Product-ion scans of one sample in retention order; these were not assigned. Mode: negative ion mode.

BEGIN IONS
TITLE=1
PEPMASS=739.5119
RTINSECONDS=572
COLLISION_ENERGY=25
140.0108 5
196.0372 3
255.2327 42
256.2363 24
259.2435 6
260.2468 4
301.1981 3
301.2374 4
303.2326 100
304.2361 85
305.2412 3
452.2784 9
453.2813 9
739.5118 47
END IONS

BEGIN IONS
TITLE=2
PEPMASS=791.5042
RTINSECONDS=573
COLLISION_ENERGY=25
140.0109 9
196.0372 7
281.2484 67
282.2519 43
285.2587 23
286.2618 21
303.2326 23
304.2362 23
327.2324 8
329.2484 100
330.2519 93
478.2952 12
479.2974 13
723.5172 26
END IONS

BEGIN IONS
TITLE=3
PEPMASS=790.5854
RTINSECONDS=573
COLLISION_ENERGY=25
140.0110 5
196.0375 4
231.2112 4
279.2334 5
280.2361 5
281.2484 54
285.2587 21
303.2329 25
327.2328 7
329.2485 100
436.2844 4
478.2933 13
722.5146 13
730.5634 8
END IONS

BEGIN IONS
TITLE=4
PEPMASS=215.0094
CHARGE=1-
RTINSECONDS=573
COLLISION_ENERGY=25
214.9610 1
214.9705 1
215.0094 100
215.0484 1
215.0591 1
215.1281 1
END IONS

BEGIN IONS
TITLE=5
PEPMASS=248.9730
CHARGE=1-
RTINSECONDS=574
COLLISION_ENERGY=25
248.9113 1
248.9730 100
249.0343 1
END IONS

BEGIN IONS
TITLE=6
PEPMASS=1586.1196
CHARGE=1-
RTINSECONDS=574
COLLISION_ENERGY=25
83.6133 2
83.7249 2
140.0111 4
196.0370 3
259.2429 6
269.2485 42
270.2517 8
301.2244 3
303.2329 100
304.2361 28
466.2924 9
467.2987 3
752.5237 48
753.5275 42
END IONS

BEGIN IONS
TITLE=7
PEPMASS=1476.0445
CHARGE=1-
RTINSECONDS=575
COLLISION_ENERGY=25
121.0669 5
259.2408 6
269.2482 18
270.2491 9
301.2170 17
303.2329 100
304.2357 34
372.7287 5
722.5142 28
723.5146 24
752.5244 23
753.5256 26
969.1874 6
END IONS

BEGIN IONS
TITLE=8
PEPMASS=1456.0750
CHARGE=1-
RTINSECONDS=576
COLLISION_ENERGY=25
78.9580 2
121.1636 1
140.0106 2
144.9054 1
259.2431 7
303.2328 100
304.2372 1
418.2736 6
436.2836 16
494.7870 1
577.4806 1
722.5137 75
723.5132 2
1103.6696 1
END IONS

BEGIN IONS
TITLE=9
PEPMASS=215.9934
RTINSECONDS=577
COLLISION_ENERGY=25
144.0084 2
215.9933 100
END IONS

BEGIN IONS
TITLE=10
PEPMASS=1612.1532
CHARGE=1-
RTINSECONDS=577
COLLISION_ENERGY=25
255.2329 100
256.2361 23
283.2359 5
283.2692 27
284.2678 6
327.2330 52
328.2363 17
480.3102 4
508.3401 9
717.5796 4
718.5398 57
719.5435 48
818.5714 60
819.5746 67
END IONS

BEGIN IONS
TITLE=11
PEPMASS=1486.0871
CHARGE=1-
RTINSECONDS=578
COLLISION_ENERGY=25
229.9980 5
238.8525 2
259.2430 5
269.2481 30
301.2152 3
303.2328 100
304.2371 7
466.2945 7
590.8177 3
750.5369 3
751.5352 4
752.5247 71
800.2681 2
1000.5098 3
END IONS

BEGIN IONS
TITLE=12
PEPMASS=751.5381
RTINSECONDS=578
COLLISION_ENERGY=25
260.2461 8
303.2331 59
304.2363 100
305.2393 72
306.2422 25
329.2500 5
330.2527 13
331.2572 9
445.2925 6
446.2947 6
463.3053 11
464.3052 15
465.3123 11
751.5383 78
END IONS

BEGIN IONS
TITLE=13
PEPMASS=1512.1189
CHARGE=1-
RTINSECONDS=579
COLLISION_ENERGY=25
79.8371 4
168.0432 2
179.6289 1
255.2328 100
303.2327 3
462.2988 2
480.3096 6
715.5767 4
716.5802 10
717.5836 9
718.5393 97
778.5589 7
END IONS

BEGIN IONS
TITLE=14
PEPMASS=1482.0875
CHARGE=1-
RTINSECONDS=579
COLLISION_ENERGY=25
103.9539 1
229.8249 2
259.2440 4
303.2329 100
304.2369 3
329.2479 9
436.2854 7
444.2897 3
462.2974 10
547.8549 1
688.5469 1
722.5138 18
748.5290 56
749.5306 2
END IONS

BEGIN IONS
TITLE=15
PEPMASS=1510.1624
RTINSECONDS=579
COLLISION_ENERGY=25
78.9577 3
79.5075 3
79.6190 3
168.0424 8
255.2326 11
256.2367 3
301.2206 2
303.2330 3
715.5760 100
716.5791 98
718.5388 8
719.5406 6
775.5979 2
776.6000 2
END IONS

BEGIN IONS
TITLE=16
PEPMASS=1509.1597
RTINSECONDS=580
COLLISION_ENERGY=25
78.9579 2
79.5075 4
168.0424 4
255.2327 7
303.2328 4
304.2358 1
329.2497 1
715.5760 100
716.5842 3
717.5804 2
718.5384 7
748.5284 2
749.5341 3
775.5964 3
END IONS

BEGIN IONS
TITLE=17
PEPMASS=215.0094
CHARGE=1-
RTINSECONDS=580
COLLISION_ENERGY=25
214.9599 1
215.0093 100
215.0480 1
215.0576 1
215.1266 1
END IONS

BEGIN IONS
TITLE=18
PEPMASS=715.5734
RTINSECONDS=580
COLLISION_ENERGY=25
78.9579 6
168.0424 20
178.8883 1
255.2326 1
256.2358 1
279.2327 5
280.2360 4
715.5767 100
END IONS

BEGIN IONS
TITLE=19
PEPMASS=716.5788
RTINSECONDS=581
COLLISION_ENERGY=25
78.9579 6
122.9839 1
168.0423 17
169.0458 2
179.1392 1
255.2325 1
256.2367 1
279.2328 2
280.2361 2
281.2396 1
301.2278 1
716.5798 100
END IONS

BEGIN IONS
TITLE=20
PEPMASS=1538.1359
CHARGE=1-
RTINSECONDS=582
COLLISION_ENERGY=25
79.8371 3
82.7277 3
168.0426 3
255.2327 100
281.2484 62
462.2982 2
480.3087 8
715.5777 5
716.5800 11
717.5815 10
718.5392 78
744.5554 81
778.5593 6
804.5761 5
END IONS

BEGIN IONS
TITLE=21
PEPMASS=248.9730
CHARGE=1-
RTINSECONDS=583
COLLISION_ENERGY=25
248.9730 100
249.0356 1
249.1494 1
END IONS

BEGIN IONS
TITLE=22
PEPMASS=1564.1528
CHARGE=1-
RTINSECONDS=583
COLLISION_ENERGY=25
82.7275 4
168.0425 2
186.1324 1
224.0692 1
255.2327 34
281.2484 90
462.2984 1
480.3093 5
506.3251 1
744.5552 100
804.5765 6
END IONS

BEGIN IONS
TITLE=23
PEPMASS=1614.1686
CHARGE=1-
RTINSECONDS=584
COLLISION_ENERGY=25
82.7276 3
88.2848 4
168.0426 4
255.2330 33
259.2436 5
281.2487 91
283.2645 32
303.2331 89
480.3108 5
508.3411 9
744.5564 95
794.5718 100
804.5741 5
854.5932 5
END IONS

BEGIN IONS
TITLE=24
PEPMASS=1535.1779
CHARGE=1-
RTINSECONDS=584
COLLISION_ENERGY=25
78.9580 2
79.5079 3
168.0424 5
178.8900 1
255.2332 2
281.2487 7
301.2397 1
303.2325 2
329.2490 1
715.5770 100
716.5832 3
744.5554 8
774.5436 1
775.5853 2
END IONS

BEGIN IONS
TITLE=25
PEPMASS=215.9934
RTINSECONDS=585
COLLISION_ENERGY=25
144.0087 2
215.9934 100
END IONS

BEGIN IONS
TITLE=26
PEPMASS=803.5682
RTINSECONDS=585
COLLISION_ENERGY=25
168.0437 9
224.0704 4
255.2331 57
256.2365 24
264.2569 3
279.2332 100
280.2368 74
281.2490 79
477.4790 4
480.3093 10
481.3092 6
742.5435 8
743.5426 96
744.5546 49
END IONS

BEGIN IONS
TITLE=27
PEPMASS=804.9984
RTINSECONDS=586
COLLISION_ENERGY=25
168.0430 3
224.0688 2
255.2328 35
256.2364 4
281.2485 100
282.2518 11
462.3004 1
480.3094 5
481.3102 1
744.5561 48
745.5590 17
END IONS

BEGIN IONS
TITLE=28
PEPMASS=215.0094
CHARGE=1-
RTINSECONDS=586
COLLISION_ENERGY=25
214.9610 1
214.9705 1
215.0094 100
215.0483 1
215.0579 1
215.1273 1
END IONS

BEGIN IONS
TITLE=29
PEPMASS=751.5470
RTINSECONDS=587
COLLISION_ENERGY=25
124.9999 3
259.2413 7
283.2639 28
301.2277 9
303.2328 100
304.2363 38
329.2484 34
330.2520 33
438.2978 4
439.3020 4
464.3137 6
465.3098 12
691.5494 4
751.5433 61
END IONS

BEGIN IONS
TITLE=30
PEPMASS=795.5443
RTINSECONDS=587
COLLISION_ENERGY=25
78.9579 1
168.0423 6
205.1959 2
224.0691 4
259.2429 7
260.2463 5
283.2641 48
284.2675 30
303.2328 100
304.2360 78
490.3304 1
491.3330 1
508.3406 6
509.3443 8
END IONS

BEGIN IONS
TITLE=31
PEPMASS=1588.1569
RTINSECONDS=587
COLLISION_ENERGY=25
98.2691 4
255.2327 100
255.2628 7
283.2648 33
303.2328 85
480.3071 6
508.3410 7
715.5767 7
716.5799 12
717.5810 8
718.5390 85
778.5455 5
794.5709 97
854.5872 5
END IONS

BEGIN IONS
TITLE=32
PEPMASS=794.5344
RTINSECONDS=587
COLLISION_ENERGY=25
168.0425 3
205.1958 1
224.0690 3
259.2430 7
283.2642 44
303.2327 100
490.3308 1
508.3410 8
END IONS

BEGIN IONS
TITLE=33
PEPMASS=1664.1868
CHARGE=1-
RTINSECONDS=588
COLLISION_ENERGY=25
88.2848 3
88.3963 2
168.0425 3
259.2432 6
283.2642 38
284.2676 9
303.2330 100
304.2363 27
508.3412 9
509.3444 3
794.5714 73
795.5746 68
854.5937 3
855.5978 3
END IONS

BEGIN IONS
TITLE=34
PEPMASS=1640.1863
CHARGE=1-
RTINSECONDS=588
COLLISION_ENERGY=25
279.2326 18
281.2486 100
282.2514 24
283.2639 36
284.2671 9
301.2296 7
303.2328 84
304.2365 27
506.3250 6
508.3429 10
770.5701 69
771.5746 61
794.5710 68
795.5749 63
END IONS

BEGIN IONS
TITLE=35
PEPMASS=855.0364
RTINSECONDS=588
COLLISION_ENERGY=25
168.0426 2
224.0689 2
259.2430 6
283.2643 38
284.2675 2
301.2216 2
303.2329 100
304.2365 8
490.3304 1
508.3414 10
794.5714 51
795.5754 12
END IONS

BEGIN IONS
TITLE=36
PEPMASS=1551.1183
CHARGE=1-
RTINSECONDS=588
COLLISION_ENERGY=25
140.0108 7
196.0374 6
277.2166 12
283.2686 71
284.2412 6
284.2675 14
301.2097 6
327.2330 100
328.2364 32
480.3098 18
481.3127 6
740.5215 6
790.5408 82
791.5440 88
END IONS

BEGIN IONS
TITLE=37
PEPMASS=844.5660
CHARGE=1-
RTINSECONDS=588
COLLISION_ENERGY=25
78.9580 1
90.8930 1
168.0421 3
259.2421 7
283.2642 38
301.2366 5
303.2328 100
490.3299 3
508.3404 11
559.0456 1
794.4031 2
794.5714 66
END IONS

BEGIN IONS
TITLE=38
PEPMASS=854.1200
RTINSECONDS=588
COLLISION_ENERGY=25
168.0428 3
205.1956 1
224.0687 2
259.2431 6
283.2642 41
303.2329 100
490.3313 1
508.3403 9
794.5711 61
END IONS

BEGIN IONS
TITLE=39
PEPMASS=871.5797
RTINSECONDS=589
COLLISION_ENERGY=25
98.2718 100
301.2172 92
374.4548 67
528.4289 69
END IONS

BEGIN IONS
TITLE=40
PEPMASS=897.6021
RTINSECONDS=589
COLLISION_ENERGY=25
87.0078 32
88.0029 100
103.0549 3
267.2990 3
283.2643 4
301.2327 16
303.2338 12
794.5704 6
END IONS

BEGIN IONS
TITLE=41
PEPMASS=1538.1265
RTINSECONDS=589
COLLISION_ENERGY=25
107.5321 2
140.0127 2
255.2332 4
269.2488 34
279.2328 100
301.2001 4
301.2356 7
444.5911 3
466.2946 4
718.5371 5
728.5238 56
744.5657 4
811.3444 3
1112.5310 3
END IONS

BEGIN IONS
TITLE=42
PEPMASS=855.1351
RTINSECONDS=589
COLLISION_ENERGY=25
168.0421 4
205.1960 2
224.0687 2
259.2432 7
260.2469 2
283.2642 44
284.2677 15
301.2196 2
303.2329 100
304.2362 46
508.3414 8
509.3440 5
794.5715 15
795.5745 72
END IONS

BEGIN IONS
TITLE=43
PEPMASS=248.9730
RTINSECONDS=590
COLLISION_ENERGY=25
248.9729 100
249.0353 1
249.1492 1
END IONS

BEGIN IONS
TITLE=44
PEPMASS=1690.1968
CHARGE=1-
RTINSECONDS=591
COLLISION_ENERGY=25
91.1758 4
283.2644 57
301.2339 7
303.2328 95
303.2717 5
304.2377 5
327.2331 5
329.2484 63
508.3420 14
794.5715 84
795.5649 7
819.5663 3
820.5869 100
880.6120 5
END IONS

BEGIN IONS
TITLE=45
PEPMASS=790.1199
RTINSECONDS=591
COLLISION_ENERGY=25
78.9579 1
140.0109 6
177.1650 1
191.1801 1
196.0375 5
229.1958 6
249.1855 2
283.2372 14
283.2697 59
297.2231 1
327.2329 100
462.2982 3
480.3095 17
506.2675 1
END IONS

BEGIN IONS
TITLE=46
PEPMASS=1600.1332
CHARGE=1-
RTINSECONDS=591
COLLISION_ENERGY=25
78.9579 4
140.0108 7
196.0374 5
229.1958 5
283.2372 10
283.2693 59
284.2420 5
284.2677 13
327.2328 100
328.2361 32
480.3094 18
481.3128 6
790.5394 79
791.5427 76
END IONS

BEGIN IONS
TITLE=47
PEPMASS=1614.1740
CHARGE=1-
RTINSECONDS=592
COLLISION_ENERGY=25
82.7281 3
88.2851 4
255.2330 28
259.2437 4
281.2485 80
283.2639 34
303.2328 78
480.3085 4
508.3372 7
744.5557 95
794.4019 3
794.5715 100
804.5713 6
854.5926 5
END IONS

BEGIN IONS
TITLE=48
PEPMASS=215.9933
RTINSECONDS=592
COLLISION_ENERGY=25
144.0081 2
215.9928 100
END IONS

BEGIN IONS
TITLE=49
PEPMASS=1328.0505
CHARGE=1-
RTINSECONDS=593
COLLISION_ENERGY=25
78.9578 1
140.0110 4
196.0376 3
229.1962 4
283.2372 11
283.2698 41
327.2328 82
462.2970 2
480.3091 15
506.2685 1
790.5397 100
790.6714 1
END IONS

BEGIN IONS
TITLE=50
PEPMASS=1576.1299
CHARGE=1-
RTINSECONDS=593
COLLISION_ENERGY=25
140.0109 6
196.0363 6
283.2378 16
283.2701 52
284.2421 6
284.2681 14
327.2328 100
328.2360 33
331.2639 11
480.3091 17
481.3127 6
767.5477 6
790.5389 89
791.5428 80
END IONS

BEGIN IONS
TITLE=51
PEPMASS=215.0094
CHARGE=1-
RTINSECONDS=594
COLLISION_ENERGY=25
214.9612 1
214.9702 1
215.0094 100
215.0484 1
215.0585 1
215.1276 1
END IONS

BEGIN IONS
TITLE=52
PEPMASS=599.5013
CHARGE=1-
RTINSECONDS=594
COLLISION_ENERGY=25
168.0461 42
301.2067 100
331.9803 54
409.1152 46
462.7802 49
END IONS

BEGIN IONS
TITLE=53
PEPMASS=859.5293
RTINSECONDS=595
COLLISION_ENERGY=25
283.2358 7
283.2690 39
284.2408 7
284.2733 24
303.2321 6
304.2363 8
305.2402 10
306.2404 5
327.2331 57
328.2362 50
480.3078 10
481.3114 10
791.5439 100
799.5861 16
END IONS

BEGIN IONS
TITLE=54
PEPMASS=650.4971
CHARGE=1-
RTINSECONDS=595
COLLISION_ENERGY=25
112.9846 100
END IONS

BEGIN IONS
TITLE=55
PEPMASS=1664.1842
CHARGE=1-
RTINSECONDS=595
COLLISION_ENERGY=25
88.2847 3
88.3961 2
168.0421 3
259.2428 6
283.2642 37
284.2675 9
303.2329 100
304.2363 26
508.3413 9
509.3447 3
794.5710 74
795.5746 69
854.5944 3
855.5994 3
END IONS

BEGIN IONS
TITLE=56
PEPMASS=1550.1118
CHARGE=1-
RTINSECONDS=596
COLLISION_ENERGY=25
78.9579 2
87.8367 4
87.8427 2
140.0111 4
196.0369 4
229.1954 4
283.2376 13
283.2702 39
301.2355 3
303.2332 2
327.2330 76
480.3092 13
740.5266 3
790.5397 100
END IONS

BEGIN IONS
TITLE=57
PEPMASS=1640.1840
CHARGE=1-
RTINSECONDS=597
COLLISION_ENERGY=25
85.6181 3
88.2848 3
168.0416 3
224.0687 2
259.2428 5
279.2328 94
281.2480 4
283.2640 68
303.2327 92
508.3406 17
770.5704 96
794.5710 100
830.5917 5
854.5950 5
END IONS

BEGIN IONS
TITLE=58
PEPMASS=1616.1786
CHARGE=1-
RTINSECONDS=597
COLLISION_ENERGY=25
85.6181 4
168.0425 2
192.6363 1
224.0687 1
255.2334 1
279.2328 95
281.2485 4
283.2641 31
307.2647 1
490.3293 1
508.3406 6
770.5706 100
830.5927 5
END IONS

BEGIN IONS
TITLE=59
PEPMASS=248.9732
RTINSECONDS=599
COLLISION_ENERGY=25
248.9730 100
249.0357 1
249.1486 1
END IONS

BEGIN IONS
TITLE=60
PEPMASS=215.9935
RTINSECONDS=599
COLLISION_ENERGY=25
144.0087 2
215.9933 100
END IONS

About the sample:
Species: Mus musculus
Instrument: Thermo Q Exactive Plus Orbitrap
Time: 3 h NAC
Treatment: 24 h fasting then N-acetylcysteine
Method: negative mode, reversed phase C18
Material: liver
Genotype: wild type
This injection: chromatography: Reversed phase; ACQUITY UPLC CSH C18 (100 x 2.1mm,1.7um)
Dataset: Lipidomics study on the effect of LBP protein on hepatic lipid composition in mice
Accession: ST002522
